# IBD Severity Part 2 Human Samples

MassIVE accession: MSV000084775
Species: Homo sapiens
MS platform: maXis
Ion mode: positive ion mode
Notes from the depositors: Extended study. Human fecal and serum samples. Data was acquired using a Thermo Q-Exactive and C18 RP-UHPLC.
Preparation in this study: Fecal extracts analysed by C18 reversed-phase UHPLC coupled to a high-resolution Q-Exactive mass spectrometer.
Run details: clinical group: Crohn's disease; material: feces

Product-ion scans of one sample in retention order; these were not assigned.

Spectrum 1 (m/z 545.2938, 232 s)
msms <- data.frame(mz_values = c(89.060, 113.060, 131.069, 133.086, 175.095, 201.119, 397.974, 444.995, 445.440, 456.254, 494.364, 542.280, 542.778, 545.286),
  intensity_values = c(4, 1, 2, 5, 2, 2, 1, 1, 1, 1, 1, 11, 10, 100))

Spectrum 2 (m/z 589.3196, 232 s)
msms <- data.frame(mz_values = c(177.117, 229.154, 498.508, 514.223, 586.308, 586.808, 589.311),
  intensity_values = c(2, 3, 2, 2, 9, 7, 100))

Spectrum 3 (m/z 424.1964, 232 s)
msms <- data.frame(mz_values = c(84.081, 124.075, 151.005, 162.918, 180.102, 181.107, 220.935, 260.879, 303.170, 322.961),
  intensity_values = c(4, 13, 3, 3, 100, 11, 3, 3, 11, 6))

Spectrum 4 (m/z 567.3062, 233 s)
msms <- data.frame(mz_values = c(89.059, 120.084, 133.087, 199.097, 239.152, 261.135, 462.027, 480.940, 503.246, 564.291, 564.795, 565.294, 565.793, 567.299),
  intensity_values = c(2, 1, 2, 1, 1, 1, 1, 1, 1, 13, 6, 7, 1, 100))

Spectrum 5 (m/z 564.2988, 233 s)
msms <- data.frame(mz_values = c(133.088, 239.152, 305.152, 564.291),
  intensity_values = c(13, 6, 9, 100))

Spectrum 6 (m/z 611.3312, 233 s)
msms <- data.frame(mz_values = c(106.050, 206.104, 430.818, 608.317, 608.808, 609.318, 611.326),
  intensity_values = c(2, 2, 4, 17, 7, 3, 100))

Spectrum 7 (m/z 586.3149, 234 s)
msms <- data.frame(mz_values = c(133.085, 274.140, 331.168, 376.076, 415.259, 504.168, 508.779, 549.271),
  intensity_values = c(100, 43, 53, 33, 33, 33, 34, 38))

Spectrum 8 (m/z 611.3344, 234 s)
msms <- data.frame(mz_values = c(89.060, 133.084, 195.124, 357.903, 511.244, 525.405, 535.528, 604.277, 608.317, 608.821, 609.330, 609.817),
  intensity_values = c(23, 23, 21, 14, 15, 13, 13, 14, 54, 100, 20, 14))

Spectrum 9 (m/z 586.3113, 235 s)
msms <- data.frame(mz_values = c(87.042, 89.058, 90.975, 133.085, 155.074, 173.076, 177.115, 243.124, 466.040, 498.550, 565.235, 586.303),
  intensity_values = c(7, 7, 5, 15, 4, 7, 4, 5, 4, 4, 5, 100))

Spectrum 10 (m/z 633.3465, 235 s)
msms <- data.frame(mz_values = c(89.060, 133.089, 567.292, 575.289, 630.321, 630.834, 631.325, 633.339),
  intensity_values = c(6, 7, 5, 4, 14, 7, 5, 100))

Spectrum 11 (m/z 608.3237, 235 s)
msms <- data.frame(mz_values = c(133.086, 170.025, 175.096, 303.085),
  intensity_values = c(100, 21, 21, 23))

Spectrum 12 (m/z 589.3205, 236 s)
msms <- data.frame(mz_values = c(89.060, 133.085, 155.071, 177.112, 195.124, 217.102, 419.229, 427.450, 437.233, 481.261, 586.303, 586.806, 587.306, 589.312),
  intensity_values = c(4, 4, 2, 2, 1, 2, 1, 1, 1, 1, 7, 14, 4, 100))

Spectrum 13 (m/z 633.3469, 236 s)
msms <- data.frame(mz_values = c(133.088, 134.089, 177.112, 303.167, 415.116, 622.034, 630.328, 630.841, 631.337, 633.341),
  intensity_values = c(4, 3, 3, 2, 2, 3, 14, 4, 6, 100))

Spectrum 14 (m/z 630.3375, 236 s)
msms <- data.frame(mz_values = c(177.114, 243.127, 558.033, 612.809, 628.312),
  intensity_values = c(100, 97, 65, 99, 66))

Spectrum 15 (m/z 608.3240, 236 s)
msms <- data.frame(mz_values = c(89.061, 133.086, 217.102, 239.155, 261.137, 287.140, 301.069, 305.162, 331.171, 349.171, 437.240, 600.339, 600.831, 608.316),
  intensity_values = c(10, 21, 5, 5, 5, 5, 6, 7, 4, 4, 6, 5, 5, 100))

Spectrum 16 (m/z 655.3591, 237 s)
msms <- data.frame(mz_values = c(306.100, 330.909, 516.216, 537.982, 589.317, 609.296, 622.032, 652.348, 652.843, 653.831, 655.350),
  intensity_values = c(4, 4, 4, 4, 6, 4, 5, 12, 10, 4, 100))

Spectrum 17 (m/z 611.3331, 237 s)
msms <- data.frame(mz_values = c(81.032, 89.060, 133.087, 151.097, 287.149, 301.077, 349.186, 394.210, 437.214, 467.232, 493.184, 528.985, 563.025, 600.835, 602.471, 608.235, 608.317, 608.816, 609.257, 609.321, 609.821, 611.325),
  intensity_values = c(1, 2, 2, 1, 1, 1, 1, 1, 1, 1, 1, 1, 1, 1, 1, 1, 14, 8, 1, 6, 2, 100))

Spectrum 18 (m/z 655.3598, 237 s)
msms <- data.frame(mz_values = c(89.060, 305.155, 327.198, 331.141, 393.212, 480.585, 652.336, 652.853, 653.286, 653.346, 655.350),
  intensity_values = c(3, 3, 2, 3, 3, 3, 12, 10, 2, 5, 100))

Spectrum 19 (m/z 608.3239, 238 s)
msms <- data.frame(mz_values = c(84.044, 89.059, 133.086, 177.111, 221.136, 239.147, 437.230, 488.183, 608.320),
  intensity_values = c(7, 26, 24, 12, 8, 7, 10, 7, 100))

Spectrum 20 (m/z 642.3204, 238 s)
msms <- data.frame(mz_values = c(89.058, 133.084, 331.161, 349.183, 393.207, 424.495, 463.256, 474.986, 481.262, 497.321, 602.022, 611.330, 611.822, 619.304, 619.833, 620.311, 622.312),
  intensity_values = c(43, 30, 20, 17, 25, 16, 21, 17, 22, 18, 25, 91, 38, 100, 29, 51, 19))

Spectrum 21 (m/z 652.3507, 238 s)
msms <- data.frame(mz_values = c(133.084, 155.075, 177.113, 563.981, 619.317),
  intensity_values = c(77, 100, 70, 72, 67))

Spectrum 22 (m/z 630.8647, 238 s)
msms <- data.frame(mz_values = c(87.043, 89.059, 133.086, 155.071, 177.112, 221.140, 240.984, 288.921, 294.126, 375.197, 437.233, 472.794, 498.316, 566.796, 628.395),
  intensity_values = c(23, 50, 100, 20, 87, 23, 18, 21, 18, 26, 22, 22, 26, 23, 25))

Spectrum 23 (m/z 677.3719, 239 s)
msms <- data.frame(mz_values = c(90.978, 265.170, 617.759, 622.024, 630.297, 674.361, 674.856, 677.364),
  intensity_values = c(4, 3, 3, 3, 5, 10, 12, 100))

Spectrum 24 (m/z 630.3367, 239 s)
msms <- data.frame(mz_values = c(89.060, 90.976, 133.086, 243.116, 273.128, 283.178, 539.033, 585.031, 622.345, 622.861, 628.385, 630.329),
  intensity_values = c(7, 5, 14, 5, 6, 9, 6, 5, 9, 5, 5, 100))

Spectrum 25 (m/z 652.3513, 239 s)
msms <- data.frame(mz_values = c(133.087, 177.113, 201.122, 221.143, 239.151, 287.153, 339.109, 649.849, 652.345),
  intensity_values = c(100, 40, 19, 23, 16, 15, 17, 18, 68))

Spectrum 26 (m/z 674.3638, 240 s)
msms <- data.frame(mz_values = c(120.078, 177.107, 506.614, 674.363),
  intensity_values = c(26, 20, 19, 100))

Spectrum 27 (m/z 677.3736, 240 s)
msms <- data.frame(mz_values = c(90.062, 133.085, 177.115, 244.123, 349.184, 463.253, 622.028, 641.815, 674.096, 674.360, 674.862, 675.352, 675.861, 677.365),
  intensity_values = c(3, 8, 5, 3, 5, 4, 3, 5, 3, 15, 5, 5, 3, 100))

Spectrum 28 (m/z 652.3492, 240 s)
msms <- data.frame(mz_values = c(89.059, 133.086, 177.112, 375.199, 404.177, 437.234, 525.292, 572.870, 575.732, 652.342),
  intensity_values = c(14, 21, 9, 9, 5, 8, 5, 6, 5, 100))

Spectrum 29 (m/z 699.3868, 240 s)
msms <- data.frame(mz_values = c(133.087, 633.331, 644.010, 696.355, 696.867, 697.884, 699.379),
  intensity_values = c(5, 7, 45, 9, 11, 10, 100))

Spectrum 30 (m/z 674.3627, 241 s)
msms <- data.frame(mz_values = c(89.060, 133.086, 177.115, 221.141, 283.170, 303.171, 419.232, 459.279, 545.819, 562.347, 580.136, 615.946, 618.968, 636.452),
  intensity_values = c(86, 86, 86, 90, 100, 88, 79, 81, 89, 86, 83, 86, 90, 88))

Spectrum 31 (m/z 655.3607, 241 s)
msms <- data.frame(mz_values = c(87.045, 89.059, 133.085, 137.062, 175.096, 177.113, 239.151, 243.120, 287.149, 309.189, 327.202, 331.174, 349.188, 415.249, 481.253, 507.280, 599.715, 622.026, 652.339, 652.845, 653.341, 653.854),
  intensity_values = c(8, 10, 55, 7, 17, 22, 12, 15, 10, 7, 12, 9, 11, 7, 8, 9, 10, 11, 100, 97, 22, 11))

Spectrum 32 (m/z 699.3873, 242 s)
msms <- data.frame(mz_values = c(133.090, 177.111, 595.314, 640.812, 644.010, 645.002, 696.368, 696.888, 699.378),
  intensity_values = c(5, 4, 4, 4, 24, 4, 9, 11, 100))

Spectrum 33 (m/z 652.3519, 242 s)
msms <- data.frame(mz_values = c(89.058, 133.086, 155.073, 177.111, 206.118, 283.175, 327.211, 375.210),
  intensity_values = c(35, 100, 23, 35, 18, 20, 19, 15))

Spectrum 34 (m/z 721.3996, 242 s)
msms <- data.frame(mz_values = c(89.060, 208.064, 650.931, 674.818, 710.887, 718.384, 718.882, 719.387, 719.895),
  intensity_values = c(33, 27, 23, 29, 42, 100, 92, 52, 39))

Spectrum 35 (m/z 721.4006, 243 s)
msms <- data.frame(mz_values = c(89.059, 133.085, 393.220, 614.893, 620.588, 718.385, 718.890, 719.375),
  intensity_values = c(43, 92, 34, 36, 36, 98, 100, 69))

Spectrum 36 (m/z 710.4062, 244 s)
msms <- data.frame(mz_values = c(87.044, 89.058, 133.086, 155.073, 177.113, 261.132, 349.185, 393.210, 437.237, 525.275, 622.023, 644.014, 677.363, 677.869, 678.370, 685.342, 685.849, 686.348, 707.365, 707.874, 708.368, 710.396),
  intensity_values = c(11, 37, 41, 13, 22, 13, 35, 20, 33, 13, 18, 25, 100, 72, 32, 38, 38, 16, 25, 29, 15, 33))

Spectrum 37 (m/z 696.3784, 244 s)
msms <- data.frame(mz_values = c(89.060, 219.123, 419.232, 522.772, 618.771, 622.028, 688.394, 688.875, 693.822, 696.372),
  intensity_values = c(20, 12, 9, 10, 10, 10, 11, 14, 9, 100))

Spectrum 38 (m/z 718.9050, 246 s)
msms <- data.frame(mz_values = c(89.059, 133.085, 151.097, 178.113, 287.139),
  intensity_values = c(44, 100, 52, 42, 40))

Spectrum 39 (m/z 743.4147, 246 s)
msms <- data.frame(mz_values = c(87.046, 89.059, 133.085, 243.123, 521.536, 618.444, 643.996, 663.755, 740.397, 740.890, 741.395),
  intensity_values = c(34, 42, 59, 44, 32, 35, 34, 34, 93, 77, 100))

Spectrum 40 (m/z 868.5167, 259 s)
msms <- data.frame(mz_values = c(868.370, 868.506),
  intensity_values = c(1, 100))

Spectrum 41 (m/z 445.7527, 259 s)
msms <- data.frame(mz_values = c(249.083, 341.012, 373.223, 420.996, 443.261, 445.746),
  intensity_values = c(6, 10, 5, 5, 6, 100))

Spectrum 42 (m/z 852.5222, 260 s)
msms <- data.frame(mz_values = c(481.275, 574.295, 644.012, 727.320, 852.511),
  intensity_values = c(1, 1, 1, 1, 100))

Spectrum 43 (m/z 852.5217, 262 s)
msms <- data.frame(mz_values = c(232.075, 333.062, 622.028, 637.495, 642.860, 852.512),
  intensity_values = c(4, 5, 4, 4, 4, 100))

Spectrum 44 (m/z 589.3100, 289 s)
msms <- data.frame(mz_values = c(180.094, 301.151, 339.087, 343.167, 344.171, 348.209, 392.204, 404.192, 405.213, 406.211, 408.221, 421.238, 422.236, 429.230, 462.200, 463.214, 464.220, 465.224, 466.230, 467.237, 509.120, 589.305),
  intensity_values = c(7, 6, 6, 23, 7, 15, 8, 8, 14, 21, 6, 20, 14, 5, 6, 8, 81, 100, 72, 28, 5, 10))

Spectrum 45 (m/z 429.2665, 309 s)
msms <- data.frame(mz_values = c(145.098, 204.885, 353.248, 355.250, 356.083, 377.948, 409.186, 427.215, 429.262),
  intensity_values = c(4, 4, 4, 3, 3, 3, 4, 3, 100))

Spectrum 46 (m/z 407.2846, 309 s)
msms <- data.frame(mz_values = c(107.086, 119.086, 145.101, 147.117, 157.101, 159.116, 171.116, 183.118, 197.132, 199.148, 213.166, 214.166, 226.169, 231.177, 243.139, 245.152, 271.167, 307.241, 335.238, 353.249, 354.250, 371.258),
  intensity_values = c(22, 22, 31, 29, 35, 29, 23, 19, 42, 46, 53, 19, 19, 28, 89, 22, 21, 77, 46, 100, 24, 31))

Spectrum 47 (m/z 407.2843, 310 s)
msms <- data.frame(mz_values = c(93.070, 107.085, 109.101, 119.085, 143.085, 145.101, 147.118, 159.118, 185.133, 197.132, 199.148, 211.150, 213.162, 225.163, 243.138, 285.184, 307.241, 308.244, 335.238, 353.248, 354.250, 371.258),
  intensity_values = c(19, 22, 26, 20, 21, 52, 28, 23, 34, 46, 39, 18, 66, 18, 95, 19, 80, 20, 41, 100, 25, 20))

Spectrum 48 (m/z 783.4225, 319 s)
msms <- data.frame(mz_values = c(368.931, 493.158, 783.413),
  intensity_values = c(3, 4, 100))

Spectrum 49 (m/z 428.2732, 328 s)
msms <- data.frame(mz_values = c(147.117, 159.117, 199.148, 215.178, 227.141, 241.194, 245.155, 246.157, 247.170, 254.205, 259.169, 261.188, 274.187, 319.240, 337.252, 355.263, 356.267, 357.272, 373.273, 374.282, 377.247, 411.221),
  intensity_values = c(2, 2, 3, 1, 2, 1, 3, 1, 2, 1, 2, 1, 1, 2, 3, 100, 30, 5, 7, 1, 1, 2))

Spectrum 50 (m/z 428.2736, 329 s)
msms <- data.frame(mz_values = c(107.083, 131.084, 159.118, 161.130, 173.134, 187.149, 213.162, 215.177, 241.193, 245.154, 247.169, 254.203, 273.188, 337.252, 355.263, 356.264, 357.262, 373.269, 374.281, 395.233),
  intensity_values = c(2, 2, 6, 2, 2, 3, 2, 2, 2, 7, 2, 2, 2, 2, 100, 28, 4, 8, 4, 2))

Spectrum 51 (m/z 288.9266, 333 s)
msms <- data.frame(mz_values = c(74.061, 84.959, 88.077, 122.081, 149.968, 180.935, 188.917, 242.248, 243.253, 284.931),
  intensity_values = c(7, 5, 14, 5, 6, 6, 8, 100, 15, 7))

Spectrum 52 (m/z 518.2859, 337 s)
msms <- data.frame(mz_values = c(272.929, 326.085, 395.227, 396.232, 413.236, 414.237, 415.229, 431.248, 432.247, 433.247, 449.258, 450.264, 467.270, 468.272, 469.280),
  intensity_values = c(3, 3, 23, 7, 50, 12, 5, 100, 22, 7, 75, 19, 97, 23, 11))

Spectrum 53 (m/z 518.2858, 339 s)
msms <- data.frame(mz_values = c(136.919, 161.131, 395.225, 396.230, 398.232, 413.236, 414.237, 415.233, 418.226, 422.236, 431.191, 431.248, 432.253, 433.255, 449.256, 450.262, 453.255, 467.267, 468.273, 469.273, 485.282, 491.300),
  intensity_values = c(2, 2, 31, 8, 2, 40, 17, 2, 2, 2, 2, 100, 30, 3, 76, 25, 2, 91, 34, 5, 7, 2))

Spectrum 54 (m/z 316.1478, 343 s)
msms <- data.frame(mz_values = c(102.089, 120.077, 124.076, 160.923, 166.130, 180.101, 181.104, 204.034, 206.051, 206.930, 222.043, 223.047, 224.056, 240.055, 242.048),
  intensity_values = c(4, 5, 39, 5, 4, 100, 20, 19, 5, 4, 20, 5, 7, 18, 5))

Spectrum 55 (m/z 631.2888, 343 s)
msms <- data.frame(mz_values = c(226.953, 240.058, 303.173, 329.118, 341.124, 344.108, 347.128, 348.129, 349.120, 359.125, 365.139, 366.146, 377.135, 452.186, 506.195, 507.221, 508.207, 509.216, 510.211, 525.219, 553.244, 631.281),
  intensity_values = c(6, 5, 9, 21, 7, 6, 52, 11, 6, 9, 51, 10, 10, 18, 20, 5, 30, 13, 11, 5, 6, 100))

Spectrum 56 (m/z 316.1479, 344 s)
msms <- data.frame(mz_values = c(120.079, 121.087, 124.075, 148.077, 162.093, 178.054, 180.102, 181.106, 201.071, 204.031, 205.033, 206.051, 210.050, 222.044, 223.050, 228.057, 239.078, 240.055, 240.115, 241.063, 258.064, 314.339),
  intensity_values = c(2, 3, 16, 3, 5, 3, 100, 7, 3, 20, 5, 4, 3, 29, 2, 5, 3, 19, 4, 4, 11, 3))

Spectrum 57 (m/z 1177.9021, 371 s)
msms <- data.frame(mz_values = c(339.268, 357.279, 358.282, 359.284, 375.290, 376.293, 377.295, 393.299, 394.304, 749.571, 750.574, 767.584, 768.594, 785.592, 786.595, 787.602),
  intensity_values = c(2, 100, 25, 3, 36, 8, 2, 9, 2, 4, 2, 2, 1, 20, 11, 3))

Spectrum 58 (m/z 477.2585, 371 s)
msms <- data.frame(mz_values = c(357.284, 395.226, 396.229, 413.236, 414.239, 415.282, 431.247, 432.250, 433.252, 434.257, 435.245, 449.257, 450.260, 451.265, 452.256, 453.247, 467.270, 468.273, 469.271, 472.276),
  intensity_values = c(2, 12, 4, 19, 7, 1, 61, 22, 3, 1, 1, 100, 30, 7, 1, 1, 16, 6, 1, 1))

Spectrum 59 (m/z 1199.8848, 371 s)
msms <- data.frame(mz_values = c(357.278, 358.275, 415.282, 416.285, 417.287, 433.292, 434.295, 611.424, 611.939, 612.431, 612.932, 807.574, 808.579, 809.579, 810.578),
  intensity_values = c(9, 2, 100, 31, 4, 24, 6, 3, 2, 2, 1, 39, 19, 6, 1))

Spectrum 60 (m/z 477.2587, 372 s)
msms <- data.frame(mz_values = c(149.134, 357.276, 358.284, 395.224, 396.227, 397.232, 413.238, 414.240, 415.282, 422.744, 431.247, 432.250, 433.259, 435.238, 440.243, 449.258, 450.261, 451.259, 452.265, 453.257, 467.268, 468.271),
  intensity_values = c(1, 3, 1, 17, 4, 2, 29, 8, 2, 1, 78, 24, 3, 1, 1, 100, 34, 5, 1, 2, 15, 4))

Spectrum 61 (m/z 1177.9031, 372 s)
msms <- data.frame(mz_values = c(339.267, 340.269, 357.279, 358.283, 359.285, 375.289, 376.292, 377.296, 393.302, 394.305, 749.571, 750.584, 767.576, 768.579, 785.593, 786.594, 787.598),
  intensity_values = c(2, 1, 100, 23, 2, 36, 9, 2, 8, 3, 4, 2, 2, 1, 20, 12, 4))

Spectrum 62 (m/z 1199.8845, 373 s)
msms <- data.frame(mz_values = c(357.277, 415.281, 416.289, 417.282, 418.286, 433.293, 434.295, 611.437, 612.427, 805.545, 807.573, 808.582, 809.590),
  intensity_values = c(5, 100, 19, 2, 1, 20, 8, 1, 1, 1, 24, 13, 6))

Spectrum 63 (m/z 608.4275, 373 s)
msms <- data.frame(mz_values = c(147.115, 149.127, 155.098, 175.148, 195.136, 201.163, 215.176, 275.194, 339.271, 355.260, 356.272, 357.279, 358.283, 415.280, 416.282, 431.247, 449.256, 450.264, 467.267, 561.195, 567.223),
  intensity_values = c(2, 3, 2, 4, 2, 4, 3, 3, 3, 3, 2, 100, 25, 7, 3, 8, 16, 10, 3, 2, 7))
